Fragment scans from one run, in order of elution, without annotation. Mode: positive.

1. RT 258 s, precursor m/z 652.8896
strong (>30%): 89.0617 133.0892 177.1168
medium (5-30%): 87.0461 111.0464 113.0622 131.0730 137.0632 155.0741 199.1018 239.1551 243.1285 283.1827 287.1562 331.1832 375.2117 437.2482 481.2750

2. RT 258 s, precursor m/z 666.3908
strong (>30%): 89.0618 133.0888 177.1163 437.2472 481.2756
medium (5-30%): 87.0461 111.0467 137.0630 155.0735 199.1009 217.1106 261.1384 287.1569 305.1656 349.1923 393.2205 525.3022 569.3299

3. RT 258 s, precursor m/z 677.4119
strong (>30%): 89.0620 133.0893 177.1166 674.3746
medium (5-30%): 87.0461 111.0466 134.0929 137.0634 155.0744 199.1015 243.1294 287.1571 331.1843 437.2475 481.2766 525.3036 674.8768 675.3775

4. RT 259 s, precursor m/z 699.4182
strong (>30%): 89.0620 133.0894 177.1172 696.3884 696.8906 697.3906
medium (5-30%): 87.0462 155.0744 261.1381 287.1573 305.1657 349.1934 393.2215 437.2482 481.2758 525.3044 569.3303 697.8925

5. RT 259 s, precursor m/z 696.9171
strong (>30%): 89.0619 133.0892 177.1167
medium (5-30%): 87.0463 111.0466 155.0744 199.1015 243.1294 261.1395 287.1558 305.1657 331.1852 349.1935 393.2209 437.2479 481.2756 525.3027 569.3315

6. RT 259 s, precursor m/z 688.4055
strong (>30%): 89.0617 133.0893 177.1168
medium (5-30%): 87.0461 111.0466 155.0749 199.1006 217.1111 243.1292 261.1378 287.1563 305.1653 349.1931 393.2209 437.2469 481.2746 525.3028 569.3300

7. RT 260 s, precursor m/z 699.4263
strong (>30%): 89.0619 133.0893 177.1169
medium (5-30%): 87.0462 111.0468 134.0927 137.0631 155.0741 175.1017 199.1019 243.1294 287.1568 331.1841 437.2485 481.2763 696.3885 696.8903 697.3920

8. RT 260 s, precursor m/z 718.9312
strong (>30%): 89.0619 133.0892 177.1169
medium (5-30%): 87.0465 155.0746 199.1014 243.1295 261.1387 287.1571 305.1659 331.1843 349.1935 375.2117 393.2209 437.2480 481.2755 525.3034 569.3305

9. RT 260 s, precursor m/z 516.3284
strong (>30%): 89.0618 133.0893
medium (5-30%): 73.0302 80.0560 87.0459 102.0707 124.0839 131.0736 134.0921 144.0814 146.0974 155.1030 177.1171 180.1078 287.1472 378.1649 437.2480 481.2766

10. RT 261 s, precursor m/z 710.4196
strong (>30%): 89.0619 133.0893 177.1169
medium (5-30%): 87.0459 111.0467 131.0734 137.0637 155.0745 199.1019 261.1386 287.1570 305.1655 349.1938 393.2209 437.2484 481.2762 525.3026 569.3306

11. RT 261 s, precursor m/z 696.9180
strong (>30%): 89.0618 133.0893 177.1171
medium (5-30%): 87.0466 95.0517 111.0465 113.0624 131.0733 137.0635 155.0741 175.1007 195.1282 199.1028 239.1561 243.1300 287.1568 311.0911 331.1853

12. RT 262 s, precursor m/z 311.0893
strong (>30%): 108.0469 156.0153 156.0808
medium (5-30%): 92.0517 154.0653 155.0724 157.0835 173.0632 218.0288 245.1099 311.0890
weak (<5%): 109.0500 127.0531 141.0569 157.0182 230.0860

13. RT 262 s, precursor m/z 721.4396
strong (>30%): 89.0619 133.0892 177.1168
medium (5-30%): 87.0461 111.0467 131.0736 134.0930 137.0631 155.0744 175.1012 199.1019 243.1299 287.1557 331.1847 481.2763 718.4020 718.9043 719.4055

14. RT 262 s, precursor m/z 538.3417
strong (>30%): 89.0620 133.0892 177.1171
medium (5-30%): 73.0300 80.0566 87.0458 90.0657 102.0700 124.0836 131.0741 134.0932 146.0981 155.1025 437.2457 481.2744 535.3049
weak (<5%): 221.1445 525.3051

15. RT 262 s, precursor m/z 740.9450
strong (>30%): 89.0619 133.0894 177.1168
medium (5-30%): 87.0458 111.0470 131.0737 137.0634 155.0749 175.1011 199.1016 243.1288 287.1572 331.1835 419.2388 437.2492 481.2753 525.3024 569.3303

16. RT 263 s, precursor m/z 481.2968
strong (>30%): 89.0618 133.0892
medium (5-30%): 87.0461 91.0495 95.0508 99.0470 109.0680 111.0475 113.0619 137.0626 155.0745 156.0801 177.1161 180.1066 188.0762 209.1334 217.0471 322.2233

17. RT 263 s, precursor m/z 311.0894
strong (>30%): 108.0470 156.0155 156.0808
medium (5-30%): 92.0517 154.0649 155.0724 157.0833 173.0632 218.0286 245.1101 311.0893
weak (<5%): 109.0504 127.0534 141.0565 157.0176 230.0853

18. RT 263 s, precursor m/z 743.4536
strong (>30%): 89.0618 133.0893 177.1163
medium (5-30%): 87.0461 111.0459 131.0736 134.0932 155.0747 175.1012 199.1028 243.1286 287.1575 331.1846 481.2755 525.3015 740.4148 740.9183 741.4187

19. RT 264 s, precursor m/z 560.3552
strong (>30%): 89.0618 133.0890 177.1165
medium (5-30%): 73.0302 80.0568 87.0458 102.0698 124.0838 131.0733 134.0922 144.0792 146.0977 155.1031 349.1946 393.2204 437.2465 481.2734 525.3032

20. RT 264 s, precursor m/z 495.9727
strong (>30%): 89.0618 133.0890
medium (5-30%): 87.0462 95.0511 99.0470 102.0691 111.0467 113.0619 124.0830 131.0736 134.0917 137.0628 155.0737 177.1166 180.1076 336.1993 364.1977 481.2759

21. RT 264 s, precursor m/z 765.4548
strong (>30%): 89.0620 133.0894 177.1167
medium (5-30%): 87.0461 131.0735 134.0922 155.0743 175.1012 199.1021 243.1281 331.1851 437.2476 481.2749 525.3040 569.3282 762.4305 762.9312 763.4315

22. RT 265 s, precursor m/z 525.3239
strong (>30%): 89.0618 133.0891
medium (5-30%): 87.0460 91.0487 95.0512 99.0466 111.0467 113.0622 131.0733 134.0932 137.0638 155.0745 177.1170 195.1274 199.1018 393.2215 437.2483 481.2762

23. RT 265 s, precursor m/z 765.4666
strong (>30%): 89.0620 133.0892 177.1170
medium (5-30%): 87.0464 111.0470 131.0735 134.0930 137.0627 155.0744 175.1017 221.1443 283.1834 375.2108 481.2784 525.3043 762.4299 762.9299 763.4365

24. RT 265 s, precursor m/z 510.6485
strong (>30%): 89.0618 133.0891 177.1173
medium (5-30%): 73.0297 81.0351 87.0464 90.0659 95.0513 111.0463 113.0616 131.0735 134.0930 137.0631 155.0740 180.1066 199.1015 378.2158 437.2533

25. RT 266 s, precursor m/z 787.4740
strong (>30%): 89.0621 133.0895 177.1167
medium (5-30%): 87.0460 131.0732 155.0753 175.1015 221.1452 239.1566 243.1287 393.2214 437.2490 481.2762 525.3027 569.3315 784.4451 784.9441 785.4456

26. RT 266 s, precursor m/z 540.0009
strong (>30%): 89.0620 133.0896
medium (5-30%): 87.0463 91.0490 95.0516 99.0461 111.0469 113.0623 131.0740 134.0936 137.0631 155.0746 175.1007 177.1174 199.1019 437.2483 481.2772 525.3038

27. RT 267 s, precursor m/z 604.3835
strong (>30%): 89.0620 133.0893 177.1173
medium (5-30%): 80.0557 87.0461 102.0701 124.0840 134.0925 144.0803 155.1034 166.0932 239.1020 240.1083 313.1262 343.1747 359.1708 464.2281 483.2529

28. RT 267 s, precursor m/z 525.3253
strong (>30%): 89.0620 133.0893 136.0795 229.1038
medium (5-30%): 87.0463 99.0462 111.0465 113.0625 134.0927 137.0639 148.0803 155.0763 156.0849 177.1174 180.1068 183.0958 233.0980 265.1266

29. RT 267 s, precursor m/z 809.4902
strong (>30%): 89.0617 133.0893 177.1172
medium (5-30%): 87.0461 131.0740 134.0938 155.0743 175.1028 393.2222 419.2382 437.2470 481.2760 525.3040 569.3315 613.3569 806.4592 806.9634 807.4585

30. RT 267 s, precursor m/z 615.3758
strong (>30%): 89.0619 133.0894 177.1172
medium (5-30%): 87.0470 102.0705 124.0836 131.0743 144.0808 155.1036 166.0947 188.1084 221.1449 365.1586 437.2470 481.2767 525.3037 569.3293 613.3194

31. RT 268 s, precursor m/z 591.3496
strong (>30%): 343.1843 344.1902
medium (5-30%): 345.1938 466.2591 467.2652 468.2739 469.2808 591.3492

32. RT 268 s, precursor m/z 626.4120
strong (>30%): 89.0642 133.0927 177.1214
medium (5-30%): 80.0586 87.0480 102.0730 124.0866 146.1007 155.1074 180.1115 343.1853 344.1908 373.1960 466.2591 467.2628 468.2732 591.3489 623.0671

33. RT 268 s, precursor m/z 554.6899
strong (>30%): 89.0642 133.0926 177.1218
medium (5-30%): 87.0483 91.0519 99.0480 102.0721 111.0494 113.0648 131.0781 134.0971 137.0667 155.0783 175.1030 180.1111 213.1712 344.1906 525.3150

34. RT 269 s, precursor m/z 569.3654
strong (>30%): 89.0641 133.0928
medium (5-30%): 87.0480 95.0544 99.0488 102.0726 111.0491 113.0657 131.0769 134.0964 137.0669 155.0786 175.1050 177.1215 180.1101 437.2606 481.2896 525.3171

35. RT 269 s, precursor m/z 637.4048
strong (>30%): 89.0640 133.0926 177.1220 345.1635
medium (5-30%): 102.0723 124.0868 134.0964 144.0834 155.1074 166.0978 180.1115 213.1351 221.1491 343.1842 346.1667 515.2549 635.3784 635.7104

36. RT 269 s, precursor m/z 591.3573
strong (>30%): 343.1883 344.1931 591.3569
medium (5-30%): 345.1967 466.2643 467.2707 468.2783 469.2858
weak (<5%): 343.7156 470.2917

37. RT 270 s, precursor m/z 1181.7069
strong (>30%): 591.3566 592.3598
medium (5-30%): 343.1882 593.3680
weak (<5%): 344.1921 467.2710 594.3739

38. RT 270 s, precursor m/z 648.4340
strong (>30%): 89.0651 133.0943 177.1231
medium (5-30%): 73.0328 80.0587 87.0491 102.0739 117.0977 124.0879 131.0789 134.0980 144.0861 146.1025 155.1093 221.1519 481.2932 525.3237 569.3499

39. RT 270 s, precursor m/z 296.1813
strong (>30%): 110.0668 124.0835 125.0906 164.0812 211.1368 285.1786
medium (5-30%): 96.0863 126.0982 136.0843 180.1137 212.1434 225.1533 269.1462 270.1530 271.1610 283.1630 284.1667 286.1808

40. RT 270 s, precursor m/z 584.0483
strong (>30%): 89.0653 133.0943 180.1129
medium (5-30%): 87.0498 99.0490 102.0741 111.0509 113.0662 124.0855 131.0781 137.0690 155.0808 177.1238 181.1172 303.1901 343.1875 437.2670 525.3183

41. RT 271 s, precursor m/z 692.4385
strong (>30%): 89.0624 133.0904 177.1183
medium (5-30%): 73.0311 80.0569 87.0467 102.0711 117.0943 124.0849 134.0949 144.0822 146.0992 155.1043 166.0955 175.1023 221.1467 689.4052 689.9025

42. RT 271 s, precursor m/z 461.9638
strong (>30%): 73.0307 89.0623 133.0905
medium (5-30%): 80.0572 87.0468 102.0709 111.0757 124.0841 131.0751 144.0827 177.1171 186.0972 189.1087 221.1455 229.1062 345.1748 404.2129
weak (<5%): 90.0663

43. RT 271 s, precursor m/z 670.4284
strong (>30%): 89.0623 133.0902 177.1177
medium (5-30%): 80.0574 87.0473 102.0711 124.0844 131.0758 134.0941 144.0820 146.0977 155.1050 166.0948 221.1470 525.3078 569.3395 613.3619 667.8961

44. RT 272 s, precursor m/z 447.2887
strong (>30%): 73.0307 89.0625 124.0841 133.0901
medium (5-30%): 80.0575 87.0465 102.0704 110.0744 121.1049 156.0821 166.0919 177.1176 180.1067 193.1394 285.1366 301.1667 343.1781 404.3043

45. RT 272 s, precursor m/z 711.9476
strong (>30%): 89.0625 133.0901 177.1182
medium (5-30%): 87.0467 102.0710 117.0945 124.0847 131.0748 134.0945 144.0821 146.0985 155.1043 166.0952 175.1018 188.1095 221.1458
weak (<5%): 199.1319 265.1721

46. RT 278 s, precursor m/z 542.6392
strong (>30%): 89.0572 133.0822 177.1078
medium (5-30%): 73.0265 80.0525 87.0417 102.0647 103.0354 124.0773 131.0672 144.0730 146.0903 155.0955 166.0844 221.1333 437.2261 540.6115 540.9470

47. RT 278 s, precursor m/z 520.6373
strong (>30%): 89.0574 102.0646 133.0822 177.1071
medium (5-30%): 73.0268 80.0522 87.0412 115.0729 124.0763 131.0673 146.0889 155.0959 180.0969 221.1324 243.0816 364.2156 378.1429 392.2076

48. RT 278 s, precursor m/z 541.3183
strong (>30%): 89.0571 133.0825 177.1076
medium (5-30%): 73.0259 80.0521 87.0409 102.0650 103.0352 124.0778 131.0659 144.0726 146.0892 155.0954 166.0845 221.1325 393.2014 437.2266 481.2480

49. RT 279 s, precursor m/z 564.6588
strong (>30%): 89.0568 102.0643 133.0817 177.1066
medium (5-30%): 73.0259 80.0517 87.0413 124.0766 131.0659 134.0851 144.0725 146.0895 155.0945 166.0849 221.1318
weak (<5%): 90.0604 111.0695 175.0902

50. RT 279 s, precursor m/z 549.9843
strong (>30%): 89.0567 102.0640 124.0762 133.0816
medium (5-30%): 73.0261 80.0519 87.0411 111.0696 131.0667 134.0849 144.0720 146.0890 155.0945 177.1064 180.0965 221.1329
weak (<5%): 175.0906 178.1086

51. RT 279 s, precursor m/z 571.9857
strong (>30%): 89.0569 133.0817 177.1066
medium (5-30%): 73.0255 80.0521 87.0411 102.0641 124.0765 134.0861 144.0725 146.0891 155.0941 166.0844 221.1320 393.1969 569.2960 569.9620 570.2949

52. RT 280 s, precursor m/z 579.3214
strong (>30%): 89.0567 102.0641 133.0817 177.1064
medium (5-30%): 73.0260 80.0520 87.0412 124.0763 131.0655 134.0850 144.0725 146.0892 155.0943 166.0847 221.1318
weak (<5%): 111.0699 117.0872 175.0910

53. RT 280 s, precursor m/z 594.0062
strong (>30%): 89.0565 102.0638 133.0811 177.1059 343.1542
medium (5-30%): 73.0258 80.0514 87.0410 124.0762 131.0654 144.0717 146.0888 155.0932 166.0842 221.1311 299.1660 344.1593 591.2997

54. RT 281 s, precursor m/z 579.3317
strong (>30%): 89.0564 102.0637 124.0762 133.0812 177.1063
medium (5-30%): 73.0259 80.0516 87.0408 111.0686 131.0652 144.0714 146.0889 155.0932 166.0842 221.1307
weak (<5%): 117.0870 134.0849 577.3130

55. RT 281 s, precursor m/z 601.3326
strong (>30%): 89.0565 133.0812 177.1060
medium (5-30%): 73.0257 80.0513 87.0409 102.0639 124.0762 131.0652 134.0847 144.0717 146.0888 155.0933 166.0837 188.0968 221.1307 599.3096 599.6437

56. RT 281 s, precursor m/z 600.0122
strong (>30%): 89.0565 133.0812 177.1061
medium (5-30%): 73.0254 80.0513 87.0410 102.0639 124.0759 131.0653 134.0840 144.0719 146.0884 155.0936 166.0842 188.0966 221.1313 393.1977 569.2929

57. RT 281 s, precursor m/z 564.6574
strong (>30%): 89.0560 102.0637 124.0757 133.0812 177.1061
medium (5-30%): 73.0249 80.0513 87.0404 90.0591 111.0692 134.0847 144.0722 146.0884 166.0833 175.0919 180.0944 247.1005 301.1460

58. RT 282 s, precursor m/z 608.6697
strong (>30%): 89.0548 102.0620 133.0786 177.1025 180.0924 303.1547
medium (5-30%): 73.0244 80.0501 87.0390 124.0734 131.0630 134.0827 144.0695 146.0860 155.0907 166.0801 181.0956 221.1263

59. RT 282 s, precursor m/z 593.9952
strong (>30%): 89.0550 124.0740 133.0788 177.1031 343.1479 344.1529
medium (5-30%): 73.0247 80.0500 87.0396 102.0619 131.0634 144.0688 146.0856 155.0906 166.0801 345.1565 591.2858 592.2911

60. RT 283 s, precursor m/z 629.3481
strong (>30%): 89.0548 133.0788 177.1029
medium (5-30%): 73.0246 80.0499 87.0394 102.0620 124.0738 131.0634 134.0823 144.0687 146.0862 155.0907 166.0808 175.0869 188.0934 221.1267 412.2613

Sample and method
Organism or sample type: Homo sapiens
Acquired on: maXis
Study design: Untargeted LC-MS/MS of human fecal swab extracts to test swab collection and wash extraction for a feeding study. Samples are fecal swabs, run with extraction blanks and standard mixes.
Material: feces (swab extract)
Extract: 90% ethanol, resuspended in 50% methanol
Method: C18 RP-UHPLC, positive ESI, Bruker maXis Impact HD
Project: feeding study
Tags: human, fecal, swab wash test
Accession: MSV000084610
